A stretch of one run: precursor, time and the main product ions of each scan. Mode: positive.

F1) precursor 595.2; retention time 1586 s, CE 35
STRONG, over 25%: [433.0]
MEDIUM, 5 to 25%: [434.0]
WEAK, up to 5%: [415.1 576.6 576.9]

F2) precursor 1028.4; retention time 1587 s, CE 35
STRONG, over 25%: [575.1 704.1 737.0 866.1 867.2]
MEDIUM, 5 to 25%: [557.0 558.1 575.9 576.2 686.1 687.2 705.1 738.1 738.3 848.3 849.1 899.1 900.0 900.2 1010.0 1010.2]
WEAK, up to 5%: [411.1 429.1 611.2 629.2 667.1 685.7 719.2 792.2 848.0 953.0 953.2 953.4 1011.0 1011.3 1012.1]

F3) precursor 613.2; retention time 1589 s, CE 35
STRONG, over 25%: [433.0 451.1 594.9]
MEDIUM, 5 to 25%: [399.1 450.1 452.0]
WEAK, up to 5%: [304.0 366.2 397.1 397.3 398.2 400.2 434.1 438.2 448.1 449.2 533.1 579.1 579.5 583.1 595.9]

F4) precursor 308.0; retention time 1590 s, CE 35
STRONG, over 25%: [201.9 243.9 245.0 265.8 279.9]
MEDIUM, 5 to 25%: [174.9 180.0 208.0 209.0 246.1 266.8 281.0]
WEAK, up to 5%: [106.0 139.0 150.9 165.9 176.9 179.0 203.0 210.0 216.0 222.9 237.8 261.0 263.5 264.2 271.1 272.2 281.9 286.4 287.0 288.9 290.0 298.9 299.9 300.1]

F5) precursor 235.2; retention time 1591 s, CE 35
STRONG, over 25%: [85.9]
MEDIUM, 5 to 25%: [86.9]
WEAK, up to 5%: [194.8]

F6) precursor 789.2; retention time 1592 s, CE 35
STRONG, over 25%: [319.0 464.9]
MEDIUM, 5 to 25%: [626.8]
WEAK, up to 5%: [273.0 320.1 465.9 481.0 642.9]

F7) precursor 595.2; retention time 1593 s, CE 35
STRONG, over 25%: [433.0]
MEDIUM, 5 to 25%: [434.1]
WEAK, up to 5%: [414.9 415.1 576.7]

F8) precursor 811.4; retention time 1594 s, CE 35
STRONG, over 25%: [665.1 666.0 679.8 680.3 736.2 736.8 737.3]
MEDIUM, 5 to 25%: [347.0 666.6 667.0 680.7 681.1 722.4 722.6 722.8 727.8 728.2 737.8 787.8 788.2 788.5 788.8 792.9 793.8 801.4 801.9]
WEAK, up to 5%: [348.0 438.0 439.1 456.0 538.3 681.3 723.3 789.4 793.2 802.2]

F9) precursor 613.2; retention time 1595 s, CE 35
STRONG, over 25%: [451.1 594.9]
MEDIUM, 5 to 25%: [433.1 450.2 452.1]
WEAK, up to 5%: [397.2 397.4 398.2 399.2 434.0 448.2 449.2 533.1 533.6 571.9 579.3 595.9]

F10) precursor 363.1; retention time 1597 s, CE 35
STRONG, over 25%: [346.0]
MEDIUM, 5 to 25%: [230.9 248.7 347.0]
WEAK, up to 5%: [126.8 213.0 309.6 309.9 327.9]

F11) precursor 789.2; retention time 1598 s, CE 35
STRONG, over 25%: [319.0 464.9]
MEDIUM, 5 to 25%: [495.9 624.9 626.9]
WEAK, up to 5%: [273.1 320.0 349.0 466.0 481.0 494.8 495.0 497.0 497.9 551.1 561.9 573.0 623.8 624.1 625.9 626.2 627.6 642.8 643.0]

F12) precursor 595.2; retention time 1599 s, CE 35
STRONG, over 25%: [433.1]
MEDIUM, 5 to 25%: [434.1]

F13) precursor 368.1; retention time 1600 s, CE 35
STRONG, over 25%: [324.0]
MEDIUM, 5 to 25%: [271.0 282.0 306.0 325.0]
WEAK, up to 5%: [167.0 227.0 271.9 282.9 307.2 321.9 325.9]

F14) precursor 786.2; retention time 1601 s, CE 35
STRONG, over 25%: [494.9 624.0 625.0]
MEDIUM, 5 to 25%: [349.0 351.0 496.0 549.0 621.8 622.1 623.0]
WEAK, up to 5%: [350.0 350.1 351.9 352.1 474.9 537.1 548.7 550.0 555.0 560.8 561.1 605.0 606.0 614.2 614.6 657.0 658.2 665.8 666.0 693.0 710.9 711.1 753.2 767.8 768.0]

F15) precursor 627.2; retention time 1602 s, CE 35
STRONG, over 25%: [303.0 464.9]
MEDIUM, 5 to 25%: [465.9]
WEAK, up to 5%: [303.6 304.0 447.1]

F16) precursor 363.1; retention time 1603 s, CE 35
STRONG, over 25%: [346.1]
MEDIUM, 5 to 25%: [230.9 248.8 347.0]
WEAK, up to 5%: [126.9 309.6 327.7 328.0]

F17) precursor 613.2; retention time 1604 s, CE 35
STRONG, over 25%: [451.1]
MEDIUM, 5 to 25%: [433.0 452.1 594.8]
WEAK, up to 5%: [397.2 398.1 399.2 434.0 449.0 449.2 450.1 533.1 579.2 595.9]

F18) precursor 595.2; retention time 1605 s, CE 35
STRONG, over 25%: [433.1]
MEDIUM, 5 to 25%: [434.0]

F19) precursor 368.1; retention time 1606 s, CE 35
STRONG, over 25%: [324.0]
MEDIUM, 5 to 25%: [270.9 282.0 306.0 325.0]
WEAK, up to 5%: [226.9 272.1 283.1 297.9 307.0 318.9 321.9]

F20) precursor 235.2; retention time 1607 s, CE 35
STRONG, over 25%: [86.0]
WEAK, up to 5%: [86.9]

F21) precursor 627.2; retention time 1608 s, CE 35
STRONG, over 25%: [465.0]
MEDIUM, 5 to 25%: [303.0 466.0]
WEAK, up to 5%: [304.1 439.7 439.9 447.0 478.2 479.0 510.9 544.9 545.9 546.5 546.8 580.7 609.1]

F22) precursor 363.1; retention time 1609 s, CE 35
STRONG, over 25%: [346.1]
MEDIUM, 5 to 25%: [230.9 248.8 347.0]
WEAK, up to 5%: [104.8 126.9 144.9 212.9 247.9 248.1 309.6 327.9 345.1]

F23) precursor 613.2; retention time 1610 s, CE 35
STRONG, over 25%: [451.0]
MEDIUM, 5 to 25%: [433.0 452.0 594.9]
WEAK, up to 5%: [398.2 399.2 434.1 449.1 450.2 464.5 533.1 533.6]

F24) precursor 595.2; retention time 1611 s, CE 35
STRONG, over 25%: [433.1]
MEDIUM, 5 to 25%: [434.0]
WEAK, up to 5%: [415.0]

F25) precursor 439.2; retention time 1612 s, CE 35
STRONG, over 25%: [202.8 203.0 259.0 259.9 277.0 349.4 407.9 408.1]
MEDIUM, 5 to 25%: [200.9 201.8 261.1 276.7 278.0 308.1 309.1 340.9 350.0 356.5 357.2 357.4 359.0 382.0 390.3 391.1 403.0 408.8 409.0 409.3 417.0 418.4 419.9 421.1 421.4 422.4 424.1 428.6]

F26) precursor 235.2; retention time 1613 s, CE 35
STRONG, over 25%: [86.0]
MEDIUM, 5 to 25%: [87.0]
WEAK, up to 5%: [194.9]

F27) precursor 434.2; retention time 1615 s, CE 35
STRONG, over 25%: [237.0 255.0 371.1 389.0 398.9 415.1 416.2]
MEDIUM, 5 to 25%: [137.0 287.0 344.9 352.1 372.1 373.1 390.1 398.0 399.9 416.7 417.1]
WEAK, up to 5%: [163.0 256.1 271.0 288.1 327.1 340.0 345.2 345.6 346.7 348.1 351.8 369.1 374.1 381.1 387.2 391.1 393.1 397.0]

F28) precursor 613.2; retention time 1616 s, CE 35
STRONG, over 25%: [451.1]
MEDIUM, 5 to 25%: [433.1 452.1 594.9]
WEAK, up to 5%: [398.3 399.2 449.1 450.2 533.0 533.6]

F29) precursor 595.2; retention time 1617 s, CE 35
STRONG, over 25%: [433.1]
MEDIUM, 5 to 25%: [434.0]

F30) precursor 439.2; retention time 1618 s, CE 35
STRONG, over 25%: [201.9 202.9 259.0 276.9 277.1 408.0 409.1 421.1 422.1 424.1]
MEDIUM, 5 to 25%: [184.8 200.8 201.0 244.9 260.0 284.0 285.5 290.8 291.1 309.1 318.9 325.6 342.2 349.1 349.6 350.1 351.5 358.5 372.7 395.0 415.1 421.5 422.9 423.9 429.2 430.5]

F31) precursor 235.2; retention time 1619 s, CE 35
STRONG, over 25%: [85.9]
MEDIUM, 5 to 25%: [86.9]
WEAK, up to 5%: [186.8 194.9 222.0 223.1 228.0]

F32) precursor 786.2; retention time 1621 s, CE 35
STRONG, over 25%: [349.0 495.0 624.0]
MEDIUM, 5 to 25%: [351.1 496.0 549.1 621.9 623.0 625.0]
WEAK, up to 5%: [350.0 352.1 392.0 470.9 475.1 476.0 477.0 477.2 536.8 550.1 560.8 561.0 561.9 605.0 606.0 606.4 607.1 654.5 656.8 657.1 658.0 711.0 745.1 766.3 767.9 768.2]

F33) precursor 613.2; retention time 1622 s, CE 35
STRONG, over 25%: [451.1]
MEDIUM, 5 to 25%: [433.1 452.0 594.9]
WEAK, up to 5%: [399.2 449.1 450.1 533.1 533.4]

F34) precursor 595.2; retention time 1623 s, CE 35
STRONG, over 25%: [433.0]
MEDIUM, 5 to 25%: [434.0]

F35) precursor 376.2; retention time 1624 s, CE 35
STRONG, over 25%: [307.9]
MEDIUM, 5 to 25%: [137.0 178.9 196.9 305.0 308.9 322.8 358.5]
WEAK, up to 5%: [180.0 197.8 198.0 214.0 238.8 262.7 263.0 358.8 359.2]

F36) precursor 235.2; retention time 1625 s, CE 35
STRONG, over 25%: [85.9]
WEAK, up to 5%: [86.9 194.9 213.9 214.0]

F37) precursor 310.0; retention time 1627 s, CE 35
STRONG, over 25%: [203.9 244.0 245.9 267.8 281.9]
MEDIUM, 5 to 25%: [175.0 176.9 201.9 204.8 208.0 209.0 209.9 210.9 244.9 246.9 266.8 268.8 281.0 282.9]
WEAK, up to 5%: [180.0 182.1 202.9 205.8 218.1 224.8 239.9 240.1 247.9 250.0 251.0 253.0 265.0 265.8 266.0 300.0 301.0]

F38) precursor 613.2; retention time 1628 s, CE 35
STRONG, over 25%: [451.0]
MEDIUM, 5 to 25%: [433.1 452.1 594.9]
WEAK, up to 5%: [434.1 449.0 450.1 533.1 533.5]

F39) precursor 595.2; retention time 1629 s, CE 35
STRONG, over 25%: [433.1]
MEDIUM, 5 to 25%: [434.0]

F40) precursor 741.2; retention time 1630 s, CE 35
STRONG, over 25%: [271.0 416.9 578.9]
MEDIUM, 5 to 25%: [272.0 418.0 579.9]
WEAK, up to 5%: [243.0 612.1 669.3]

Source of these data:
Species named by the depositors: Lotus japonicus
Mass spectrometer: LTQ-FT (Thermo Fisher Scientific)
Sample: ecotype: MG-20; tissue: stem; organism: Lotus japonicus
Study: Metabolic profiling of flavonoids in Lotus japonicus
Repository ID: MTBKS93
